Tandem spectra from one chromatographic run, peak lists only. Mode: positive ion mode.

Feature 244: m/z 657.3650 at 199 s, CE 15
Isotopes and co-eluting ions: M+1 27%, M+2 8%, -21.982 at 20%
186.995 5
621.889 6
657.364 999

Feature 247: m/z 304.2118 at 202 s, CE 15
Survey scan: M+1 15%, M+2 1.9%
103.040 246
109.089 116
130.064 149
144.100 198
144.105 146
156.094 114
158.061 141
180.102 130
185.132 122
191.089 168
198.024 300
209.869 269
228.885 124
257.053 151
277.192 124
278.913 181
299.080 130
304.211 999

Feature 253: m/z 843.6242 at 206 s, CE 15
102.048 999
358.961 86
478.684 97
498.340 99
566.014 93
574.875 87
577.445 99
632.411 86
695.620 72
745.700 91
797.866 87
809.378 103
811.369 158
821.605 93
827.026 128
836.888 154
839.119 103
843.628 449

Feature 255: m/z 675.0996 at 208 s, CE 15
132.952 579
291.076 999
307.078 550
307.105 391
309.066 724
311.097 420
327.070 405
392.145 420
404.158 536
449.093 405
481.175 405
508.548 536
548.104 869
635.182 594
669.490 796
669.509 970
671.098 883
671.490 739

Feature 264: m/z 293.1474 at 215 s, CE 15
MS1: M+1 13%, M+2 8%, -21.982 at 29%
105.070 518
111.872 574
121.066 999
132.998 574
137.060 833
142.029 759
142.056 870
146.989 759
150.913 481
155.073 572
161.093 555
169.052 481
185.000 573
201.885 518
214.019 629
241.104 759
262.304 537
267.110 740

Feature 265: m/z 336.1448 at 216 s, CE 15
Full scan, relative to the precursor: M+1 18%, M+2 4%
109.100 303
125.026 708
144.013 417
162.056 316
169.133 405
169.908 354
172.992 367
175.039 519
176.044 506
190.877 303
191.888 379
250.092 392
270.758 341
295.096 379
306.157 999
317.801 316
318.175 329
336.144 607

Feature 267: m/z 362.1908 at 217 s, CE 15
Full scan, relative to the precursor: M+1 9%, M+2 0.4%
113.032 132
113.869 126
117.014 123
124.931 142
189.018 152
214.264 142
226.902 223
233.040 157
249.948 236
250.210 120
269.191 176
285.687 120
289.982 142
295.069 120
330.198 129
334.937 132
362.187 624
362.194 999

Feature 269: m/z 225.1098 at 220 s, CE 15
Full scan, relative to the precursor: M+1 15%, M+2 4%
103.054 599
107.048 710
111.042 526
113.037 999
122.969 579
126.978 500
128.912 841
136.066 815
145.098 500
148.951 973
156.888 786
169.076 736
170.064 627
180.972 815
181.091 605
187.991 868
202.015 710
210.057 815

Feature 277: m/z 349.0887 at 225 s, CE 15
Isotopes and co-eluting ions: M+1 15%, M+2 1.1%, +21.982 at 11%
119.008 746
133.087 549
144.079 661
158.159 943
166.065 647
182.111 886
193.105 577
197.139 605
217.748 619
222.074 591
224.865 577
226.129 477
229.924 760
266.830 464
290.930 999
325.169 676
325.870 563
345.275 788

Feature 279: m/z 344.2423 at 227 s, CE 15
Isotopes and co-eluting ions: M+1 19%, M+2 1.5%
119.087 109
123.119 181
133.104 127
143.050 83
151.076 67
153.075 69
172.864 67
200.030 81
226.902 65
251.179 95
255.112 79
267.158 282
269.076 85
274.006 73
323.081 89
328.249 79
329.185 76
344.245 999

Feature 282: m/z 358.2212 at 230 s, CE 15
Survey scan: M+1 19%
108.972 436
112.980 404
121.985 412
133.103 872
133.983 563
141.068 542
151.108 539
172.858 500
189.001 786
208.991 457
210.066 606
215.990 574
247.104 414
253.112 425
279.061 521
300.031 404
342.964 999
358.221 404

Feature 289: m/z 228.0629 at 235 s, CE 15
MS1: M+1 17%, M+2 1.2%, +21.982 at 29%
105.073 500
115.053 999
128.062 392
129.067 454
130.977 424
132.901 999
132.907 363
134.095 409
144.081 394
158.985 424
159.997 454
160.088 500
171.006 348
171.149 363
184.993 409
187.005 681
200.060 515
214.089 318

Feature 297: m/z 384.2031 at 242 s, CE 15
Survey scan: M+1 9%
107.982 66
149.090 78
150.136 61
156.175 55
207.083 80
215.086 61
220.759 55
225.069 62
267.101 75
288.095 80
300.205 86
305.056 83
322.092 55
343.729 97
349.655 94
352.375 67
368.092 59
384.204 999

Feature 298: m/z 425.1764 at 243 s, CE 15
124.075 114
126.969 80
180.102 999
181.107 176
187.076 86
203.109 98
206.095 88
207.105 134
221.117 96
231.103 82
233.116 84
237.052 86
249.113 124
249.148 443
320.139 92
354.766 96
405.089 90
425.179 329

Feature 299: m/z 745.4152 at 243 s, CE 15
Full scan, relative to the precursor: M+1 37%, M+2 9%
229.079 67
281.105 65
305.187 101
341.119 57
369.099 75
445.183 60
485.131 54
486.056 60
493.299 86
521.056 54
545.382 54
570.552 96
578.496 67
579.299 67
646.540 114
687.062 86
745.406 381
745.421 999

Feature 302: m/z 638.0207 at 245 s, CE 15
114.091 330
117.066 425
127.087 324
145.061 308
159.114 744
175.120 663
214.084 979
227.065 282
232.092 311
279.789 298
446.024 273
486.304 276
543.324 917
556.346 260
613.380 618
613.868 674
632.012 999
638.021 276

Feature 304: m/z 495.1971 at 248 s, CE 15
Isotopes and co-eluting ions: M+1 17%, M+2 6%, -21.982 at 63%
119.050 999
124.087 459
126.072 394
199.112 394
204.110 381
213.103 381
227.139 473
249.163 368
269.836 539
308.008 592
313.124 552
317.038 486
320.088 408
330.055 381
376.831 500
477.554 421
480.124 381
495.200 953

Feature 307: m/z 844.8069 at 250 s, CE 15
183.149 608
211.144 847
216.161 608
219.850 608
251.758 608
276.222 782
329.304 619
357.089 597
375.110 739
425.090 999
473.323 706
530.268 717
579.522 597
680.815 815
704.292 684
757.397 608
784.928 619
838.699 640

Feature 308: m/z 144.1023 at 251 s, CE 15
103.956 535
115.054 571
128.062 535
131.068 535
144.102 999

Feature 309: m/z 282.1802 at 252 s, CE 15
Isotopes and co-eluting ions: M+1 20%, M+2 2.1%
108.958 173
109.982 999
110.071 239
111.042 219
113.978 477
118.068 213
120.974 467
127.993 382
134.095 173
138.980 178
151.996 208
153.068 224
155.036 269
155.987 676
156.076 213
156.978 254
189.076 193
197.078 178

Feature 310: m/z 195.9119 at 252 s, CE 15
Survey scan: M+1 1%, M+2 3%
107.049 208
108.055 198
111.044 752
113.965 250
114.844 170
123.082 293
125.060 176
127.059 144
135.048 159
135.081 208
136.051 789
136.055 273
139.041 544
151.076 569
154.062 999
164.045 299
169.090 245
182.059 443

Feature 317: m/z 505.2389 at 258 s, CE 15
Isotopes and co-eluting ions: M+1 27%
168.006 25
185.041 175
190.950 26
299.310 32
316.052 60
316.058 135
316.065 32
331.082 231
333.087 22
340.329 30
343.187 211
344.192 55
344.291 39
346.944 29
391.397 23
402.032 35
423.178 27
505.239 999

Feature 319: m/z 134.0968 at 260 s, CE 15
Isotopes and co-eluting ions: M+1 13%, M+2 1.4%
112.252 999

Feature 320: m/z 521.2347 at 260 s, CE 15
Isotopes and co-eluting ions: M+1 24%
131.050 358
165.074 312
173.101 477
199.022 449
207.015 330
264.174 376
269.032 431
284.813 458
324.114 358
329.215 412
332.049 999
345.204 880
347.072 816
347.767 312
355.340 348
359.986 403
360.073 358
443.531 412

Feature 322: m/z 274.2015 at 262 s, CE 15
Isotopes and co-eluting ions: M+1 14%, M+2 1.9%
105.141 359
106.910 349
120.975 378
132.904 863
133.913 524
147.050 386
148.171 359
151.920 630
152.067 378
167.919 446
192.076 340
220.078 378
229.797 369
232.109 398
243.074 378
253.083 427
271.087 572
274.199 999

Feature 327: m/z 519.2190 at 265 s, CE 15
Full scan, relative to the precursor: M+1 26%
150.894 32
165.971 49
199.021 169
334.120 32
343.188 999
344.189 140
344.197 73
345.198 72
452.865 38
519.219 294

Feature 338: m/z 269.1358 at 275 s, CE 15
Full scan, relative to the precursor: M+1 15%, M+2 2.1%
105.070 325
115.053 562
117.936 475
123.116 699
130.049 999
131.087 487
144.055 737
147.119 362
162.013 325
169.088 450
169.105 362
179.085 337
186.987 387
204.834 375
206.073 587
211.146 400
216.088 475
228.891 450

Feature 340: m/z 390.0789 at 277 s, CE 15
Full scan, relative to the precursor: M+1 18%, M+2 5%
149.026 999
149.061 687
157.987 869
175.040 747
178.085 788
192.990 727
201.054 768
213.056 747
220.936 565
230.982 747
236.990 646
250.048 808
252.030 667
253.071 606
268.975 565
330.085 667
332.167 606
366.182 525

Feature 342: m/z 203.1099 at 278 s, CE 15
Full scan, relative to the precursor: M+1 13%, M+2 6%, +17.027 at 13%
109.946 604
117.068 627
120.976 674
125.161 674
128.065 511
131.085 999
141.069 459
144.929 441
145.101 627
154.900 441
161.063 511
165.066 372
166.956 372
173.842 859
180.019 457
181.168 767
185.161 813
194.038 441

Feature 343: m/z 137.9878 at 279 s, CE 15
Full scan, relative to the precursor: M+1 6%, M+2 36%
129.990 999

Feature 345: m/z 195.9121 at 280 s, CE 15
108.990 291
113.964 999
115.053 555
117.934 791
120.960 222
121.018 513
121.063 264
128.064 236
133.982 222
134.100 222
136.109 319
141.069 541
142.066 222
144.063 319
149.081 319
179.084 389
182.953 846

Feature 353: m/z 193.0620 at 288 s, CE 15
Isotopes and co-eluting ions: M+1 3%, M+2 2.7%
107.086 869
108.060 304
110.059 391
110.975 999
111.044 413
111.053 413
115.057 999
116.060 455
123.011 673
134.031 565
135.047 391
135.117 434
138.063 348
149.063 608
165.073 565
179.084 869
180.092 391

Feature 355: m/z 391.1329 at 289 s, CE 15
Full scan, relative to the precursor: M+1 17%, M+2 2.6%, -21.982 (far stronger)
117.999 64
133.982 100
151.074 98
153.058 82
154.066 78
174.065 199
195.005 81
197.083 170
221.115 75
222.104 68
259.145 66
296.124 72
301.094 72
306.151 78
308.151 66
357.037 106
373.124 116
391.133 999

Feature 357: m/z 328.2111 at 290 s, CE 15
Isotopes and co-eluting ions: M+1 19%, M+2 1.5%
101.960 165
114.002 197
115.057 181
120.074 161
130.065 157
147.078 475
150.101 161
152.874 157
171.859 165
207.107 161
209.874 999
227.883 676
232.830 258
268.910 169
289.348 169
305.922 161
309.260 173
328.213 367

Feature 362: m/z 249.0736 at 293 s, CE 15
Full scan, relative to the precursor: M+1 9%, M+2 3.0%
115.054 206
127.058 98
132.906 373
134.893 143
147.046 113
149.026 104
149.907 999
150.908 290
150.916 259
167.917 693
172.921 168
181.079 113
185.924 119
190.935 218
192.174 113
216.050 134
217.826 107
225.203 122

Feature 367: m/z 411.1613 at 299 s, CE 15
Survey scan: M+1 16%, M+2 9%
119.015 501
129.074 472
147.046 501
149.095 738
167.011 443
177.124 856
201.127 441
234.152 605
237.107 999
238.108 708
258.027 487
262.798 546
300.142 546
333.228 664
349.767 546
362.099 472
375.081 428
385.678 501

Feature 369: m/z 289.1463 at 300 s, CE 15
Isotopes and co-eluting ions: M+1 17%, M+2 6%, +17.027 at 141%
121.067 450
125.068 626
129.072 999
131.020 578
145.035 465
158.062 514
159.079 546
161.132 755
163.013 482
191.038 450
201.892 417
211.015 819
212.867 787
213.868 578
224.891 883
225.036 803
230.883 674
289.144 466

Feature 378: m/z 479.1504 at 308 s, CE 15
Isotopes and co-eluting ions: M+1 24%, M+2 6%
117.036 88
121.028 100
134.037 92
153.015 116
153.019 218
177.017 332
211.755 96
219.028 92
228.891 109
261.076 85
303.085 613
303.095 82
303.120 999
304.079 88
304.130 293
314.971 107
366.911 98
479.150 128

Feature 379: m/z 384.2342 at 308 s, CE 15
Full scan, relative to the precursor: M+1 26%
155.085 615
168.081 480
172.093 577
182.094 538
189.870 596
190.101 980
212.870 615
235.878 999
252.118 557
281.011 500
298.788 692
301.005 653
307.043 941
309.203 500
343.128 768
367.228 653
368.162 500
384.234 862

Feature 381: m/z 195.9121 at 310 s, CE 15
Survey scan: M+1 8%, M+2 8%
105.033 636
108.854 345
113.965 672
114.057 272
120.954 436
121.014 301
131.089 345
136.077 527
136.921 472
138.176 309
143.065 381
149.906 708
154.817 454
159.966 545
166.075 418
167.082 272
168.080 363
177.053 999

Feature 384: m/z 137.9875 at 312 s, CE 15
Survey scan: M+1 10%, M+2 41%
111.053 959
113.036 805
115.400 999

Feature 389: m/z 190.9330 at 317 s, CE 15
105.070 821
121.065 554
122.073 311
135.046 444
135.117 488
139.928 333
168.895 355
171.863 400
184.116 999
184.198 511

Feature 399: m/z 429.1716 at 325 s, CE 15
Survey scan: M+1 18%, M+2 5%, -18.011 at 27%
109.036 336
131.050 293
159.010 421
179.036 568
183.979 410
185.100 294
187.011 368
209.134 452
249.101 294
255.116 484
257.081 294
257.149 999
278.817 305
279.858 389
304.079 589
311.081 452
323.121 284
384.128 326

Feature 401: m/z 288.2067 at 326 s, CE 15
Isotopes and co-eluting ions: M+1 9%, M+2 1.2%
116.961 858
125.094 478
126.099 675
129.074 999
130.842 577
144.103 800
144.927 535
157.050 450
160.080 520
166.939 605
171.892 436
209.887 605
212.873 563
227.824 520
266.814 788
277.348 605
280.839 422
288.210 464

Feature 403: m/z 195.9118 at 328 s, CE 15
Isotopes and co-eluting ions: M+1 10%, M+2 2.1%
113.963 964
115.960 482
137.096 758
147.010 719
151.059 517
154.062 517
156.098 758
156.965 723
160.926 620
180.923 999
182.074 861

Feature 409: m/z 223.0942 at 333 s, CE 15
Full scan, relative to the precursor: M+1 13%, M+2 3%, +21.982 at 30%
105.036 306
108.080 326
118.068 306
131.034 938
136.061 999
139.054 632
147.012 571
149.905 367
159.116 423
165.068 489
167.911 318
167.917 620
182.966 323
193.103 387
207.136 306

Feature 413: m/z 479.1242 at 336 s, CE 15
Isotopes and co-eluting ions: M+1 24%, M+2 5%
198.028 264
210.023 252
230.104 208
232.963 195
240.055 176
265.078 277
299.106 453
303.092 408
303.126 176
303.138 182
303.156 346
304.090 321
304.173 201
404.684 220
436.200 308
461.237 182
468.734 220
479.121 999

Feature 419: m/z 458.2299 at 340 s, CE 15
117.070 772
123.117 795
129.073 999
144.081 568
147.998 659
149.064 500
192.097 772
267.025 818
277.106 795
283.188 861
301.845 590
314.042 590
316.023 659
328.879 590
360.100 795
377.043 590
416.092 726
441.111 704

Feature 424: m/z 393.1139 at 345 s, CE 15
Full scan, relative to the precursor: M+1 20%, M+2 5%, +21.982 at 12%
117.072 500
121.089 728
128.992 583
149.023 686
150.985 666
173.094 707
181.990 541
183.112 916
185.017 645
194.880 562
203.137 520
225.063 458
262.077 999
302.084 583
318.089 500
321.157 541
347.950 520
376.271 583

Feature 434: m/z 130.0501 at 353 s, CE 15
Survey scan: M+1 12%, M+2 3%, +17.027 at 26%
129.069 624
130.063 999

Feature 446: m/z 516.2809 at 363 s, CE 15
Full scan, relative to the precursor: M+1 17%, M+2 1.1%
126.165 23
154.179 7
156.137 6
165.090 12
215.113 7
225.872 9
236.909 9
240.909 5
285.994 10
287.138 5
343.185 9
383.066 19
407.476 6
496.185 6
502.714 5
512.023 5
514.214 8
516.281 999

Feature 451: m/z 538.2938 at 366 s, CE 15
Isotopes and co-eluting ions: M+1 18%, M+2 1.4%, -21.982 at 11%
172.974 10
197.146 6
244.107 7
252.983 11
346.427 8
363.131 5
363.219 5
382.172 10
396.156 8
481.130 8
498.222 6
501.329 6
518.885 6
523.923 6
531.668 6
538.295 999

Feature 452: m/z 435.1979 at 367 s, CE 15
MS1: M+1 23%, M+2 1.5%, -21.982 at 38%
130.079 299
163.077 323
168.035 386
181.101 299
199.020 435
259.143 771
260.129 834
261.144 852
261.180 305
269.084 317
297.074 398
298.082 688
315.085 330
326.079 305
329.068 641
344.091 305
359.111 999
376.103 442

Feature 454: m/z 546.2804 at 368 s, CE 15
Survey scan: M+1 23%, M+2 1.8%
133.083 589
135.078 525
231.176 761
241.748 525
246.174 563
249.180 845
291.113 563
291.125 666
315.112 999
330.062 551
330.130 744
330.138 811
353.251 551
363.136 743
372.183 576
516.285 576
536.194 538
546.280 827

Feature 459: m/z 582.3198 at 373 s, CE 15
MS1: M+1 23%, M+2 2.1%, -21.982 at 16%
179.097 98
217.161 82
249.160 103
277.090 90
283.333 160
317.806 101
326.104 121
347.151 86
397.207 125
405.259 154
406.265 209
412.047 107
445.049 82
465.191 152
492.253 131
495.200 97
543.110 82
582.314 999

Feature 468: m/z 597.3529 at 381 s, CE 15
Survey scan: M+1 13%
126.971 460
195.141 685
295.140 672
295.146 972
329.208 707
346.153 471
346.188 600
347.227 999
369.119 449
377.211 775
421.191 629
422.218 494
433.993 449
471.254 449
471.276 458
471.970 606
473.181 471
550.345 876

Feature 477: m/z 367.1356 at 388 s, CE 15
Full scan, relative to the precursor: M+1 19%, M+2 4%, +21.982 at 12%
108.081 77
130.089 68
131.047 69
137.058 84
138.056 77
155.929 999
159.114 64
160.055 61
180.103 61
251.112 69
277.109 64
284.169 79
288.163 122
306.098 102
306.813 76
349.120 91
349.789 77
367.132 228

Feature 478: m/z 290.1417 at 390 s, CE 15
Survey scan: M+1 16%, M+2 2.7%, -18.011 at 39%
103.054 632
105.068 616
105.073 893
115.050 698
115.055 999
117.071 517
123.121 489
129.068 834
131.048 905
131.086 690
135.128 676
147.079 834
148.110 517
168.101 589
173.133 575
174.087 503
205.105 647
279.132 489

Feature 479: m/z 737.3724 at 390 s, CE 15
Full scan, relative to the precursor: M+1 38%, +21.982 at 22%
134.099 81
146.091 96
180.100 838
180.107 221
181.105 275
245.161 90
245.167 172
248.128 88
262.945 83
305.186 999
305.935 83
306.188 296
330.033 94
354.122 81
371.108 265
445.083 104
459.265 104
682.210 122

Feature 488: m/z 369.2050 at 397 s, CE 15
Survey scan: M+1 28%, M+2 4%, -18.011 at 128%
107.087 523
129.071 710
133.099 635
143.085 999
153.072 458
157.104 999
159.080 439
185.095 644
193.103 551
194.107 803
197.131 458
220.086 570
221.134 961
228.142 523
239.183 532
241.073 448
282.076 476
311.271 719

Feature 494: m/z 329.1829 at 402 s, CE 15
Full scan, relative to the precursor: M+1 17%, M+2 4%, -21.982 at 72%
121.101 252
126.947 274
152.086 355
157.100 311
169.075 252
173.077 303
173.972 252
185.048 281
188.986 266
201.006 392
209.074 289
230.076 274
242.076 268
249.770 400
252.084 422
271.094 266
303.788 999
313.214 274

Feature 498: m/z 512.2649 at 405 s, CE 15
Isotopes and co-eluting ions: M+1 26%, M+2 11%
105.068 157
143.088 186
144.102 262
172.155 190
180.104 202
183.116 178
217.161 178
229.157 166
230.080 174
336.225 397
337.144 287
337.232 423
339.272 185
395.218 206
403.826 238
413.207 186
414.297 999
443.219 166

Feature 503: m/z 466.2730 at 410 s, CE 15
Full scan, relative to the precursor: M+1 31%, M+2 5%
107.049 253
145.103 235
171.119 269
177.057 318
249.966 327
274.073 235
289.143 253
289.176 442
291.128 987
291.162 363
293.169 347
297.114 321
319.130 333
335.165 247
344.174 346
355.259 258
391.151 448
466.276 999

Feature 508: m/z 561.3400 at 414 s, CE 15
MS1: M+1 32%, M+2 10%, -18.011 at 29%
104.065 344
113.085 679
121.942 999
133.102 183
147.116 80
187.143 78
201.034 78
298.173 80
308.156 111
314.975 109
351.232 150
385.313 119
392.142 87
422.167 74
433.464 431
544.331 97
561.335 430
561.345 127

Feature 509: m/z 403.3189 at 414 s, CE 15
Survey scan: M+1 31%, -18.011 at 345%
108.080 549
146.980 549
157.079 492
173.133 999
184.947 619
189.020 478
214.960 676
223.152 816
238.098 492
267.172 591
281.221 506
289.120 605
318.985 549
319.166 478
325.136 957
333.189 788
362.045 549
385.231 619

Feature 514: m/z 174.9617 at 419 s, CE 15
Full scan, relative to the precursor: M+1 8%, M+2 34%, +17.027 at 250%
109.077 545
117.069 431
123.081 636
129.071 522
131.075 749
141.046 590
141.068 999
144.068 931
150.047 386
151.058 545
158.089 454

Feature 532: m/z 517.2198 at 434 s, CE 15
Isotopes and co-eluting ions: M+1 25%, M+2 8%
121.103 273
142.939 264
144.936 203
181.008 185
199.019 827
199.025 755
214.865 507
217.032 379
218.119 234
313.774 216
322.106 190
324.289 220
357.283 247
447.281 390
447.294 539
447.301 211
448.293 330
517.220 999

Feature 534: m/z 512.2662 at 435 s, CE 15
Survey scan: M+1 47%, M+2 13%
105.071 62
109.102 32
117.070 76
133.102 33
141.072 33
147.121 46
159.119 117
169.101 36
184.031 45
189.166 36
212.152 58
235.177 33
253.195 31
321.256 37
331.987 34
337.235 999
338.237 215
339.195 36

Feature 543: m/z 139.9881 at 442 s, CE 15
100.957 641
114.037 999
115.053 999
136.247 562

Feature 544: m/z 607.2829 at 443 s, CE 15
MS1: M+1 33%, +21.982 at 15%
229.116 687
229.123 462
243.207 518
301.098 446
308.063 678
309.080 696
339.962 571
369.019 446
396.226 535
417.956 535
429.195 500
458.269 553
477.076 428
494.548 999
500.136 535
503.572 714
513.901 678
539.214 571

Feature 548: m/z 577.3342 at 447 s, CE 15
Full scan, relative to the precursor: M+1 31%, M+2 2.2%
123.120 128
131.085 102
158.965 93
164.920 999
165.924 163
365.093 214
394.266 83
394.301 133
404.280 131
432.165 115
438.296 202
441.183 134
478.027 86
491.065 89
519.332 109
549.970 93
552.533 105
577.333 253

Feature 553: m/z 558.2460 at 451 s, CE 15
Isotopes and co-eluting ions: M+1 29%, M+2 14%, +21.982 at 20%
117.068 97
142.941 157
143.162 70
262.864 122
278.106 116
305.044 65
310.084 62
327.308 116
349.271 122
390.948 70
397.218 62
438.299 999
439.301 259
460.221 67
460.282 230
478.014 70
490.204 62
558.247 78

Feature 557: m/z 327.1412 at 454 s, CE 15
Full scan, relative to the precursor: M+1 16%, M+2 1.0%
102.036 554
109.101 512
122.972 634
142.076 828
173.061 999
173.134 999
196.149 585
204.855 731
204.889 707
210.001 752
214.020 707
226.895 536
245.895 536
246.885 828
264.134 585
268.118 853
309.219 755
311.180 609

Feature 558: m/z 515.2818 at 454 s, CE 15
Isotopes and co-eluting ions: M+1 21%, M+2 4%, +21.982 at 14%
151.020 220
193.014 440
224.912 430
237.037 280
241.041 310
310.875 290
323.150 380
336.952 390
341.210 280
343.225 999
351.160 390
382.786 230
402.020 260
414.161 350
424.297 490
459.252 230
498.289 310
499.266 450

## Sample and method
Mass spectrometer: Waters SYNAPT G2-S
